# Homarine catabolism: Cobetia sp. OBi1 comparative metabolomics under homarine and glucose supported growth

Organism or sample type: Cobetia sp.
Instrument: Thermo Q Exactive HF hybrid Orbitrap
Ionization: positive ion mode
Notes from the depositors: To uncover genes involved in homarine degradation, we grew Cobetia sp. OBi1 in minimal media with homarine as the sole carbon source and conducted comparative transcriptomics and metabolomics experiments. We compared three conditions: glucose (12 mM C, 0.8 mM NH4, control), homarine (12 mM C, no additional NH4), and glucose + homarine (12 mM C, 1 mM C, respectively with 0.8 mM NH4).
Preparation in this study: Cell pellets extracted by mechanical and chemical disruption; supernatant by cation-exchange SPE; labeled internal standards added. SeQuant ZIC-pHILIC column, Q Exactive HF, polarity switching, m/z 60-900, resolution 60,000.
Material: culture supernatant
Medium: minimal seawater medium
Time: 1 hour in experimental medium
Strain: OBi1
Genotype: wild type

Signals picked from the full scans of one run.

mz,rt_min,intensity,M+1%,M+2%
167.107,13.74,1.9e4,-,-
184.950,13.76,3.7e4,-,-
117.114,13.77,4.4e4,-,-
289.926,13.77,1.8e4,-,-
520.356,13.79,1.9e4,-,-
284.870,13.81,1.8e4,-,-
166.015,13.81,1.8e4,-,-
221.017,13.81,1.7e4,-,-
92.071,13.82,2.3e4,-,-
355.369,13.82,1.6e4,-,-
257.092,13.84,4.3e4,-,-
156.102,13.84,1.6e4,-,-
297.898,13.85,2.9e4,-,-
142.004,13.85,2.1e4,-,-
86.097,13.85,1.6e4,-,-
268.155,13.85,1.6e4,-,-
191.010,13.87,2.4e4,-,-
276.965,13.88,2.9e4,-,-
231.077,13.88,1.8e4,-,-
137.983,13.90,1.2e5,-,-
94.046,13.90,7.7e4,-,-
218.975,13.90,6.5e4,-,-
235.951,13.90,2.3e4,-,-
240.906,13.90,2.1e4,-,-
412.891,13.90,2.0e4,-,-
372.927,13.90,2.0e4,-,-
317.992,13.90,1.7e4,-,-
486.859,13.92,2.6e4,-,-
179.010,13.92,2.1e4,-,-
475.837,13.92,2.0e4,-,-
140.107,13.92,1.8e4,-,-
183.018,13.92,1.8e4,-,-
179.064,13.92,1.8e4,-,-
221.008,13.95,2.4e4,-,-
217.077,13.95,2.3e4,-,-
301.049,13.95,2.0e4,-,-
596.898,13.95,1.7e4,-,-
260.002,13.96,9.6e4,-,-
251.992,13.96,5.4e4,-,-
257.933,13.96,4.5e4,-,-
363.016,13.96,3.7e4,-,-
230.995,13.96,3.4e4,-,-
186.055,13.96,3.2e4,-,-
106.053,13.96,2.6e4,-,-
333.969,13.96,2.4e4,-,-
487.921,13.96,1.9e4,-,-
707.998,13.96,1.9e4,-,-
93.022,13.98,9.8e4,-,-
482.966,13.98,3.4e4,-,-
481.904,13.98,3.3e4,-,-
593.004,13.98,3.0e4,-,-
478.010,13.98,2.7e4,-,-
122.060,13.98,1.7e4,-,-
248.022,13.99,9.8e4,-,-
194.085,13.99,9.1e4,-,-
252.977,13.99,8.5e4,-,-
367.972,13.99,4.1e4,-,-
323.057,13.99,3.2e4,-,-
366.910,13.99,3.1e4,-,-
597.960,13.99,3.0e4,-,-
712.953,13.99,2.0e4,-,-
450.889,13.99,2.0e4,-,-
211.170,13.99,1.8e4,-,-
475.298,13.99,1.6e4,-,-
292.942,14.01,5.2e4,-,-
465.927,14.01,4.7e4,-,-
220.916,14.01,3.0e4,-,-
141.114,14.01,1.9e4,-,-
166.050,14.01,1.6e4,-,-
236.986,14.01,1.6e4,-,-
371.866,14.01,1.6e4,-,-
293.098,14.03,3.4e4,-,-
123.081,14.03,2.3e4,-,-
470.882,14.04,3.4e4,-,-
93.045,14.06,2.5e4,-,-
412.390,14.07,8.3e4,-,-
336.327,14.07,5.7e4,-,-
306.004,14.07,2.7e4,-,-
100.040,14.07,1.9e4,-,-
246.243,14.07,1.7e4,-,-
242.223,14.07,1.7e4,-,-
156.102,14.09,2.2e4,-,-
126.078,14.09,1.7e4,-,-
71.061,14.10,1.4e5,-,-
202.998,14.10,6.5e4,-,-
158.913,14.10,2.8e4,-,-
417.847,14.10,2.1e4,-,-
244.024,14.12,8.6e4,-,-
310.960,14.12,3.9e4,-,-
278.862,14.12,3.1e4,-,-
262.888,14.14,1.3e5,-,-
183.965,14.14,5.8e4,-,-
270.148,14.14,5.0e4,-,-
338.925,14.14,3.9e4,-,-
322.947,14.14,2.9e4,-,-
382.838,14.14,2.8e4,-,-
319.880,14.14,1.7e4,-,-
401.870,14.15,2.2e4,-,-
281.920,14.15,1.8e4,-,-
284.870,14.15,1.7e4,-,-
240.957,14.17,5.8e4,-,-
303.902,14.18,1.9e4,-,-
223.945,14.20,3.6e4,-,-
180.895,14.20,3.0e4,-,-
204.914,14.20,1.8e4,-,-
164.921,14.21,1.2e5,-,-
224.979,14.21,6.0e4,-,-
284.164,14.23,6.0e4,-,-
341.104,14.23,4.3e4,-,-
420.878,14.23,1.8e4,-,-
183.161,14.23,1.7e4,-,-
239.923,14.25,3.4e4,-,-
164.137,14.26,1.9e4,-,-
62.983,14.28,8.5e4,-,-
124.076,14.28,1.7e4,-,-
140.986,14.30,1.6e4,-,-
300.159,14.33,1.8e4,-,-
144.102,14.33,1.7e4,-,-
213.160,14.39,2.1e4,-,-
112.062,14.41,1.3e5,-,-
107.061,14.41,2.9e4,-,-
97.051,14.41,2.4e4,-,-
412.390,14.41,2.0e4,-,-
106.066,14.41,1.8e4,-,-
139.087,14.41,1.8e4,-,-
85.052,14.42,2.8e4,-,-
160.023,14.42,2.0e4,-,-
70.041,14.42,1.9e4,-,-
212.074,14.44,8.6e4,-,-
120.056,14.44,4.0e4,-,-
135.067,14.44,1.6e4,-,-
102.092,14.46,1.4e5,-,-
217.089,14.46,4.1e4,-,-
378.904,14.46,1.8e4,-,-
352.260,14.47,3.0e4,-,-
469.939,14.47,1.8e4,-,-
399.891,14.47,1.8e4,-,-
108.045,14.47,1.7e4,-,-
143.040,14.52,1.1e5,-,-
124.039,14.52,6.3e4,-,-
216.095,14.52,3.7e4,-,-
113.046,14.52,1.9e4,-,-
193.134,14.52,1.8e4,-,-
71.061,14.53,1.3e5,-,-
95.050,14.53,9.3e4,-,-
159.031,14.53,3.4e4,-,-
119.069,14.55,1.3e5,-,-
272.143,14.55,7.0e4,-,-
277.062,14.55,3.9e4,-,-
262.092,14.55,2.6e4,-,-
119.061,14.55,2.0e4,-,-
335.978,14.55,1.6e4,-,-
119.082,14.57,4.0e4,-,-
64.017,14.58,1.4e5,-,-
91.030,14.58,6.6e4,-,-
301.068,14.58,1.8e4,-,-
140.144,14.58,1.7e4,-,-
196.108,14.60,9.0e4,-,-
126.078,14.60,2.0e4,-,-
75.101,14.61,1.3e5,-,-
82.014,14.63,4.1e4,-,-
74.061,14.64,1.1e5,-,-
71.061,14.71,1.3e5,-,-
187.127,14.72,1.9e4,-,-
402.884,14.72,1.7e4,-,-
125.038,14.74,1.2e5,-,-
400.888,14.74,5.1e4,-,-
71.050,14.74,2.4e4,-,-
536.166,14.74,2.2e4,-,-
474.894,14.74,2.2e4,-,-
226.937,14.74,1.6e4,-,-
181.031,14.75,2.0e4,-,-
155.982,14.79,2.2e4,-,-
62.983,14.80,1.2e5,-,-
75.101,14.82,1.1e5,-,-
329.280,14.82,2.0e4,-,-
115.095,14.83,2.0e4,-,-
382.877,14.88,2.3e4,-,-
141.074,14.89,1.8e4,-,-
249.961,14.89,1.7e4,-,-
401.887,14.91,1.9e4,-,-
422.870,14.93,1.8e4,-,-
212.986,15.02,1.7e4,-,-
449.338,15.04,1.8e4,-,-
121.029,15.07,1.8e4,-,-
75.101,15.08,1.2e5,-,-
71.061,15.10,1.2e5,-,-
94.546,15.10,1.8e4,-,-
457.880,15.13,1.7e4,-,-
143.040,15.15,1.3e5,-,-
304.900,15.15,1.7e4,-,-
292.971,15.16,1.7e4,-,-
273.147,15.16,1.6e4,-,-
102.056,15.18,4.7e4,-,-
120.024,15.19,2.1e4,-,-
74.061,15.22,9.4e4,-,-
84.064,15.24,1.2e5,-,-
118.087,15.26,1.4e5,-,-
75.101,15.26,1.3e5,-,-
167.107,15.26,1.9e4,-,-
